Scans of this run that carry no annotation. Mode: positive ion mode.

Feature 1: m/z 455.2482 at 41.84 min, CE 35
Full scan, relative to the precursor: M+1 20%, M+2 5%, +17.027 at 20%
mz[143.1048]=10;
mz[160.9484]=19;
mz[179.0404]=8;
mz[189.1155]=13;
mz[191.1903]=5;
mz[207.1575]=22;
mz[231.2301]=6;
mz[233.0941]=4;
mz[263.2158]=8;
mz[271.1697]=7;
mz[274.7484]=10;
mz[283.2292]=6;
mz[289.1121]=6;
mz[291.2966]=21;
mz[292.1194]=4;
mz[293.2459]=63;
mz[303.1909]=6;
mz[305.2716]=5;
mz[323.0362]=16;
mz[328.1811]=4;
mz[369.2359]=6;
mz[383.4370]=6;
mz[401.1799]=9;
mz[409.2149]=11;
mz[411.3185]=66;
mz[413.3100]=7;
mz[418.7044]=6;
mz[419.3273]=18;
mz[424.9128]=5;
mz[427.3640]=13;
mz[436.6656]=53;
mz[437.3723]=100;
mz[438.3896]=5;
mz[445.8890]=14

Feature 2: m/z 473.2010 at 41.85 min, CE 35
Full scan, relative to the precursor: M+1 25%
mz[149.0900]=11;
mz[189.0426]=11;
mz[207.1299]=100;
mz[225.1477]=11;
mz[231.0034]=8;
mz[242.8714]=4;
mz[248.9016]=13;
mz[260.8576]=10;
mz[311.2960]=10;
mz[320.9871]=26;
mz[325.1685]=6;
mz[367.2776]=5;
mz[387.1842]=13;
mz[411.2463]=4;
mz[413.0666]=6;
mz[428.3887]=11;
mz[429.2548]=42;
mz[436.3350]=5;
mz[437.2653]=14;
mz[454.2488]=32;
mz[455.1104]=74;
mz[456.1944]=4

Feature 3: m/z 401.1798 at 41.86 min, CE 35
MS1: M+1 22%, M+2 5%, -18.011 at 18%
mz[365.0290]=5;
mz[383.1745]=100

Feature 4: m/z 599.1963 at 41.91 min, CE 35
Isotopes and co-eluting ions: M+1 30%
mz[461.1636]=14;
mz[479.1726]=8;
mz[527.2028]=8;
mz[545.1192]=8;
mz[563.1861]=99;
mz[564.2036]=11;
mz[581.1241]=100;
mz[582.1077]=11

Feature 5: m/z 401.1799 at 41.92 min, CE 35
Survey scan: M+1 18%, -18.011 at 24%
mz[365.1869]=5;
mz[383.1526]=100

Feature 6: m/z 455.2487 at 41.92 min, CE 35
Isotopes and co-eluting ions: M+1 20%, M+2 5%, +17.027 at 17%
mz[160.9778]=9;
mz[179.1353]=17;
mz[189.2340]=8;
mz[207.1084]=23;
mz[275.1129]=6;
mz[289.1250]=4;
mz[291.1306]=7;
mz[293.2141]=100;
mz[322.8451]=8;
mz[349.0487]=4;
mz[409.3004]=6;
mz[411.1722]=32;
mz[419.4563]=9;
mz[437.2563]=76

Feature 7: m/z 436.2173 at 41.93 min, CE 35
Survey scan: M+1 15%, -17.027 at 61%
mz[135.1101]=19;
mz[137.0101]=33;
mz[211.0740]=7;
mz[249.0063]=17;
mz[265.0400]=16;
mz[271.1724]=6;
mz[272.1319]=5;
mz[273.1713]=31;
mz[274.1432]=8;
mz[287.2320]=11;
mz[365.2489]=8;
mz[383.1122]=67;
mz[391.0899]=17;
mz[399.2382]=5;
mz[400.4200]=25;
mz[401.1759]=100;
mz[417.3263]=20;
mz[418.3857]=9;
mz[419.3176]=5

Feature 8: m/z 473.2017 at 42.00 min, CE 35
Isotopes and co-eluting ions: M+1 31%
mz[149.0400]=8;
mz[189.1747]=9;
mz[207.0869]=100;
mz[225.1058]=10;
mz[231.0315]=10;
mz[249.0085]=16;
mz[260.8492]=4;
mz[320.9557]=8;
mz[387.1966]=7;
mz[429.2504]=21;
mz[437.0965]=13;
mz[454.0035]=13;
mz[454.9904]=52

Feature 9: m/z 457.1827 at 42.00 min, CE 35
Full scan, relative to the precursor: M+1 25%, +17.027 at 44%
mz[144.1126]=5;
mz[187.1120]=8;
mz[205.1118]=57;
mz[277.1455]=8;
mz[295.1013]=100;
mz[307.2477]=9;
mz[325.0549]=19;
mz[337.2593]=5;
mz[367.1267]=12;
mz[439.2297]=17

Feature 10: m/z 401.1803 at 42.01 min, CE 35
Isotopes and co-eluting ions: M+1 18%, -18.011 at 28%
mz[365.1527]=5;
mz[383.1856]=100

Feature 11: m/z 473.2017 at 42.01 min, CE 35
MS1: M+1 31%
mz[205.0851]=5;
mz[206.9986]=11;
mz[208.1257]=13;
mz[260.2960]=5;
mz[295.0888]=27;
mz[321.0352]=5;
mz[324.9372]=6;
mz[429.1252]=7;
mz[430.1873]=17;
mz[437.2533]=6;
mz[438.2484]=5;
mz[455.2272]=13;
mz[456.2592]=23;
mz[457.0875]=100

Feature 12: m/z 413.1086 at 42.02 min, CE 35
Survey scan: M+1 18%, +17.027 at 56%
mz[351.2543]=6;
mz[377.3055]=4;
mz[395.0971]=100

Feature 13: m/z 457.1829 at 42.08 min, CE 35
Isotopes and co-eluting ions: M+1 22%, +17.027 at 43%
mz[144.0342]=6;
mz[163.0916]=4;
mz[187.0255]=9;
mz[205.0620]=54;
mz[277.2198]=8;
mz[295.1016]=100;
mz[307.1309]=9;
mz[325.1353]=17;
mz[337.2166]=5;
mz[367.2251]=9;
mz[413.2498]=4;
mz[439.3213]=15

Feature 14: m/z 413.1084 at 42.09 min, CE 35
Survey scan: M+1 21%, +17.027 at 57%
mz[351.2973]=5;
mz[377.3800]=4;
mz[394.3301]=9;
mz[395.2386]=100

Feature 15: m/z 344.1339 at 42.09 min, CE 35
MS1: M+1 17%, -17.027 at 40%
mz[165.0265]=42;
mz[167.1752]=8;
mz[180.9642]=15;
mz[196.1834]=9;
mz[218.0393]=5;
mz[222.1125]=6;
mz[223.1651]=27;
mz[254.9854]=13;
mz[267.1918]=4;
mz[269.2718]=5;
mz[275.2229]=12;
mz[286.1645]=6;
mz[297.2231]=4;
mz[298.0772]=8;
mz[299.2750]=8;
mz[308.1623]=9;
mz[310.1665]=4;
mz[314.7155]=6;
mz[325.3192]=100;
mz[328.9906]=6

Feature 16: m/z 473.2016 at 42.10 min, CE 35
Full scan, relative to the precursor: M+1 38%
mz[205.0288]=9;
mz[207.1295]=11;
mz[208.1854]=7;
mz[225.2081]=5;
mz[295.0403]=35;
mz[311.3026]=5;
mz[325.1472]=9;
mz[429.2174]=11;
mz[430.2732]=12;
mz[437.2206]=6;
mz[455.4734]=23;
mz[456.4162]=39;
mz[457.1891]=100

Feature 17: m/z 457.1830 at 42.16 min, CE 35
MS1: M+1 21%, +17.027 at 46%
mz[144.1072]=5;
mz[187.0268]=10;
mz[205.0288]=54;
mz[277.1062]=7;
mz[295.1878]=100;
mz[307.1674]=9;
mz[325.0659]=19;
mz[337.1094]=4;
mz[367.1337]=11;
mz[413.2455]=10;
mz[438.6875]=7;
mz[439.3547]=16

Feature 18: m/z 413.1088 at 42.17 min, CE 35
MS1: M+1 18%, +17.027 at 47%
mz[351.2271]=5;
mz[377.2392]=4;
mz[395.1111]=100

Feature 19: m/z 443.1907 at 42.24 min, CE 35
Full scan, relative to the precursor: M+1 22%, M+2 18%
mz[135.0852]=5;
mz[215.1747]=7;
mz[233.1154]=29;
mz[245.2055]=6;
mz[263.0724]=100;
mz[280.3105]=6;
mz[280.9601]=14;
mz[397.0060]=24;
mz[399.3017]=5;
mz[424.3811]=14;
mz[425.1183]=34

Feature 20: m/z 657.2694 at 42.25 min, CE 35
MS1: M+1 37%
mz[303.2143]=4;
mz[359.2667]=5;
mz[389.1404]=5;
mz[420.0934]=4;
mz[482.4136]=7;
mz[495.3293]=8;
mz[501.9193]=5;
mz[503.2800]=4;
mz[536.3274]=5;
mz[547.3113]=4;
mz[559.3270]=11;
mz[565.1649]=8;
mz[577.4114]=31;
mz[593.3127]=4;
mz[603.5854]=5;
mz[605.5534]=5;
mz[611.3054]=6;
mz[613.4708]=6;
mz[621.3829]=19;
mz[622.3837]=7;
mz[629.5673]=8;
mz[630.2401]=4;
mz[634.4725]=10;
mz[638.6317]=18;
mz[639.3951]=100

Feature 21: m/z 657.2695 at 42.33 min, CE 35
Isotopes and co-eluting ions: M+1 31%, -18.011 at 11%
mz[341.1665]=5;
mz[345.1797]=4;
mz[473.3978]=8;
mz[485.2359]=6;
mz[495.0814]=5;
mz[541.3859]=4;
mz[577.3572]=16;
mz[579.4034]=5;
mz[581.6465]=6;
mz[613.5325]=7;
mz[614.2625]=5;
mz[621.3651]=25;
mz[638.4288]=24;
mz[639.3776]=100

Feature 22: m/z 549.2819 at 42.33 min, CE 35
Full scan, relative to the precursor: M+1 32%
mz[175.0794]=18;
mz[193.1144]=23;
mz[201.2522]=8;
mz[209.1043]=6;
mz[211.0452]=77;
mz[219.1261]=38;
mz[237.0452]=25;
mz[254.9827]=24;
mz[296.9503]=6;
mz[301.1685]=66;
mz[302.2230]=8;
mz[321.2079]=7;
mz[323.3338]=7;
mz[351.1677]=6;
mz[369.1737]=24;
mz[372.9543]=76;
mz[387.1888]=36;
mz[399.0201]=7;
mz[401.1108]=7;
mz[417.0866]=58;
mz[427.3951]=11;
mz[459.1755]=9;
mz[461.2832]=7;
mz[463.3077]=8;
mz[464.4755]=11;
mz[477.5016]=5;
mz[489.2111]=10;
mz[503.4361]=21;
mz[512.0522]=5;
mz[513.3271]=13;
mz[517.2974]=9;
mz[519.1705]=6;
mz[523.3002]=6;
mz[530.6630]=21;
mz[531.3696]=100;
mz[533.5027]=8

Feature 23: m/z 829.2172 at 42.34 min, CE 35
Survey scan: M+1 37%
mz[286.0825]=9;
mz[301.0974]=100

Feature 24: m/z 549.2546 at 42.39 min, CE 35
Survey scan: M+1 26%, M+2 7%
mz[175.1107]=18;
mz[193.0632]=36;
mz[211.0559]=100;
mz[219.2258]=5;
mz[301.1369]=28;
mz[321.2484]=5;
mz[338.8935]=7;
mz[373.1859]=58;
mz[387.3693]=12;
mz[398.9136]=4;
mz[453.2515]=4;
mz[494.9556]=4;
mz[503.1603]=12;
mz[505.2907]=5;
mz[513.3941]=7;
mz[530.2922]=8;
mz[531.3647]=37;
mz[534.0682]=4

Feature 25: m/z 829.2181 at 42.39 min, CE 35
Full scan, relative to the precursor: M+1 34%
mz[286.0942]=8;
mz[301.1071]=100

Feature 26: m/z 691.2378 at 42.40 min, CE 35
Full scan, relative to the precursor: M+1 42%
mz[241.0815]=20;
mz[259.1854]=32;
mz[271.0644]=20;
mz[289.1601]=8;
mz[403.3057]=4;
mz[421.2330]=100;
mz[559.2527]=6

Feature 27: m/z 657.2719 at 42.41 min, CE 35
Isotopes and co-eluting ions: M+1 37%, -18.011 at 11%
mz[279.1815]=5;
mz[359.0331]=4;
mz[409.3377]=4;
mz[455.4750]=10;
mz[457.2713]=4;
mz[471.4669]=6;
mz[473.1799]=8;
mz[477.5558]=5;
mz[481.5203]=6;
mz[493.1877]=7;
mz[494.9914]=9;
mz[500.9921]=6;
mz[519.4893]=5;
mz[526.9964]=5;
mz[577.4018]=10;
mz[592.7592]=9;
mz[595.0687]=11;
mz[613.4041]=15;
mz[620.6241]=6;
mz[621.3647]=18;
mz[629.6304]=5;
mz[636.7092]=6;
mz[638.1370]=18;
mz[639.3387]=100

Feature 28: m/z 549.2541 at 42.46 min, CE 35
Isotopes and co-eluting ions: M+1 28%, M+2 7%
mz[175.0938]=21;
mz[193.0591]=34;
mz[211.1373]=100;
mz[301.2167]=9;
mz[373.0819]=64;
mz[531.0684]=16

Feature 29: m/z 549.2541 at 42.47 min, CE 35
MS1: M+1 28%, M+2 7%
mz[175.1663]=20;
mz[176.1062]=20;
mz[193.1850]=14;
mz[210.9820]=31;
mz[212.1951]=22;
mz[235.0491]=16;
mz[301.1928]=34;
mz[302.2504]=61;
mz[307.1176]=13;
mz[343.3322]=12;
mz[348.2473]=12;
mz[369.3804]=17;
mz[372.9443]=14;
mz[374.2884]=21;
mz[387.2585]=21;
mz[388.1834]=11;
mz[428.8419]=13;
mz[447.2341]=16;
mz[451.1910]=20;
mz[454.3237]=22;
mz[461.1020]=22;
mz[464.3956]=14;
mz[477.4000]=12;
mz[485.0207]=26;
mz[486.2828]=11;
mz[504.3312]=46;
mz[505.8038]=28;
mz[506.4734]=33;
mz[514.3560]=25;
mz[518.8018]=22;
mz[531.2462]=100;
mz[531.9484]=65;
mz[532.6117]=42;
mz[533.2657]=11;
mz[536.3928]=27;
mz[540.4333]=13

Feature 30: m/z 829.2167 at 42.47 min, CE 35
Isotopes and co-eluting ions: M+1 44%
mz[286.0898]=11;
mz[301.0730]=100

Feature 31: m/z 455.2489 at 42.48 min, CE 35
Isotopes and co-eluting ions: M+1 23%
mz[143.0867]=12;
mz[144.9978]=9;
mz[160.8875]=20;
mz[207.1406]=7;
mz[255.0718]=7;
mz[273.2350]=31;
mz[274.1597]=4;
mz[275.2220]=9;
mz[291.3038]=24;
mz[292.2435]=9;
mz[293.1281]=20;
mz[309.0159]=5;
mz[311.1242]=5;
mz[322.0080]=4;
mz[322.9168]=27;
mz[333.3401]=7;
mz[351.1433]=30;
mz[367.0529]=8;
mz[368.9795]=10;
mz[388.3034]=4;
mz[390.4092]=10;
mz[393.2251]=17;
mz[395.0972]=5;
mz[408.7665]=6;
mz[409.3851]=4;
mz[410.2452]=6;
mz[411.3443]=39;
mz[418.4699]=5;
mz[419.2556]=18;
mz[422.8952]=4;
mz[425.1032]=9;
mz[427.2887]=9;
mz[436.4472]=48;
mz[437.2930]=100;
mz[445.5189]=17;
mz[446.4494]=14

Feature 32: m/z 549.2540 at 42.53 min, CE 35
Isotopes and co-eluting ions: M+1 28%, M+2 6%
mz[175.0616]=18;
mz[193.0032]=28;
mz[211.1852]=100;
mz[301.1185]=6;
mz[373.0495]=69;
mz[531.3672]=9

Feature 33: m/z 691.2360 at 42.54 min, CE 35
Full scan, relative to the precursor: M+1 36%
mz[241.0493]=14;
mz[253.2685]=6;
mz[259.2250]=20;
mz[271.2067]=98;
mz[289.1599]=18;
mz[379.2679]=8;
mz[385.0813]=15;
mz[403.3463]=13;
mz[421.2993]=100;
mz[457.1174]=6;
mz[541.3603]=26;
mz[559.2429]=28

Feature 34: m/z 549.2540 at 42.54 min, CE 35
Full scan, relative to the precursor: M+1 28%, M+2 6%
mz[175.1639]=12;
mz[211.1696]=50;
mz[211.9816]=18;
mz[229.1903]=11;
mz[261.1211]=13;
mz[284.8152]=12;
mz[301.2580]=46;
mz[302.0129]=19;
mz[310.0011]=11;
mz[361.2701]=13;
mz[373.3273]=40;
mz[374.3817]=15;
mz[399.2706]=11;
mz[417.3298]=11;
mz[420.4216]=26;
mz[423.2322]=10;
mz[452.7948]=11;
mz[474.7084]=13;
mz[475.3348]=12;
mz[485.2748]=54;
mz[503.3039]=15;
mz[504.4150]=10;
mz[505.2955]=16;
mz[506.3945]=24;
mz[511.0167]=12;
mz[512.0177]=30;
mz[512.9803]=26;
mz[517.3460]=10;
mz[518.8385]=20;
mz[519.5023]=11;
mz[527.4949]=12;
mz[529.5876]=14;
mz[531.4017]=75;
mz[532.3063]=100;
mz[540.1913]=13;
mz[541.4245]=28

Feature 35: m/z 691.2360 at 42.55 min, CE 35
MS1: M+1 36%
mz[241.1549]=7;
mz[253.1471]=5;
mz[259.1837]=13;
mz[271.1421]=100;
mz[272.1642]=13;
mz[289.1874]=21;
mz[313.1819]=5;
mz[385.2577]=14;
mz[403.2108]=13;
mz[421.2780]=91;
mz[422.3881]=14;
mz[457.2355]=5;
mz[541.2509]=22;
mz[542.3188]=9;
mz[559.3047]=31;
mz[560.4101]=9

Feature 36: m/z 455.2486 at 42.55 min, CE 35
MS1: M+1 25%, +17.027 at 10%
mz[143.1082]=8;
mz[161.1649]=7;
mz[206.9067]=8;
mz[217.1703]=6;
mz[243.1643]=4;
mz[247.1630]=6;
mz[255.1524]=7;
mz[269.0797]=5;
mz[272.2631]=4;
mz[273.1604]=7;
mz[275.1078]=6;
mz[277.1456]=5;
mz[289.1050]=5;
mz[291.0627]=24;
mz[293.1656]=26;
mz[295.1978]=4;
mz[305.2151]=11;
mz[307.0056]=4;
mz[322.8457]=31;
mz[333.3021]=6;
mz[351.0064]=8;
mz[367.3658]=5;
mz[372.9699]=5;
mz[389.8272]=7;
mz[393.1672]=11;
mz[393.8995]=7;
mz[395.1458]=12;
mz[411.1064]=32;
mz[418.5090]=6;
mz[419.3819]=15;
mz[426.7150]=5;
mz[427.4220]=4;
mz[437.3268]=100;
mz[445.3815]=9;
mz[446.0218]=11;
mz[447.0009]=5

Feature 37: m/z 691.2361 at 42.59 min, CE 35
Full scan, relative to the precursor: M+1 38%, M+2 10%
mz[253.1272]=6;
mz[271.0992]=100;
mz[289.2545]=23;
mz[313.0810]=4;
mz[379.2075]=4;
mz[385.2420]=10;
mz[403.2468]=15;
mz[421.2451]=54;
mz[457.3787]=6;
mz[541.3505]=26;
mz[559.2993]=29

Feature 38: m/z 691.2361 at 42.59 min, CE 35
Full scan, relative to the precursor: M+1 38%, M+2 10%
mz[247.1556]=5;
mz[253.1703]=5;
mz[271.1614]=100;
mz[272.1803]=13;
mz[289.1309]=23;
mz[379.1400]=5;
mz[385.3201]=14;
mz[403.3187]=13;
mz[421.2304]=61;
mz[422.2629]=9;
mz[457.1821]=6;
mz[541.2633]=26;
mz[542.3738]=9;
mz[559.3162]=30;
mz[560.4134]=8;
mz[673.3721]=4

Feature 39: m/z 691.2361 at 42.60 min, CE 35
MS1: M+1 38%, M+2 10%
mz[247.2251]=6;
mz[253.2424]=6;
mz[271.1344]=100;
mz[272.1259]=78;
mz[273.2114]=9;
mz[289.1277]=23;
mz[290.1851]=14;
mz[379.2824]=4;
mz[380.1557]=5;
mz[385.1684]=15;
mz[386.2488]=13;
mz[403.2065]=11;
mz[404.2587]=14;
mz[421.2347]=47;
mz[422.2952]=59;
mz[423.3320]=12;
mz[457.3445]=5;
mz[458.3738]=5;
mz[541.1937]=9;
mz[542.2730]=37;
mz[543.3101]=11;
mz[560.1561]=57;
mz[561.2983]=12;
mz[674.2825]=8

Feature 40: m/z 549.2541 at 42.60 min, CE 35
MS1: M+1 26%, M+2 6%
mz[164.0357]=18;
mz[239.0538]=18;
mz[278.0406]=24;
mz[296.2815]=17;
mz[301.9915]=100;
mz[320.0231]=19;
mz[322.2688]=30;
mz[329.2159]=16;
mz[336.2010]=9;
mz[342.1362]=30;
mz[356.1744]=72;
mz[369.2679]=14;
mz[373.9885]=52;
mz[393.7379]=10;
mz[402.2419]=23;
mz[411.0531]=34;
mz[418.3646]=23;
mz[420.2449]=22;
mz[426.1649]=21;
mz[437.7891]=25;
mz[446.9694]=75;
mz[450.0848]=51;
mz[464.3580]=24;
mz[477.8691]=12;
mz[485.3530]=17;
mz[490.1599]=18;
mz[496.2861]=21;
mz[504.1777]=27;
mz[505.1885]=20;
mz[507.2038]=23;
mz[512.6606]=29;
mz[523.3589]=26;
mz[531.3056]=33;
mz[532.1277]=95;
mz[533.0565]=22;
mz[535.9917]=57

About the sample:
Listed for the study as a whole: Petroselinum crispum, blank sample
MS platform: LTQ-FT (Thermo Fisher Scientific)
Sample: treatment: cultivation shelf grown, 15N labeled; tissue: shoot; cultivar: Paramount
Data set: LC-MS analysis of parsley
Accession: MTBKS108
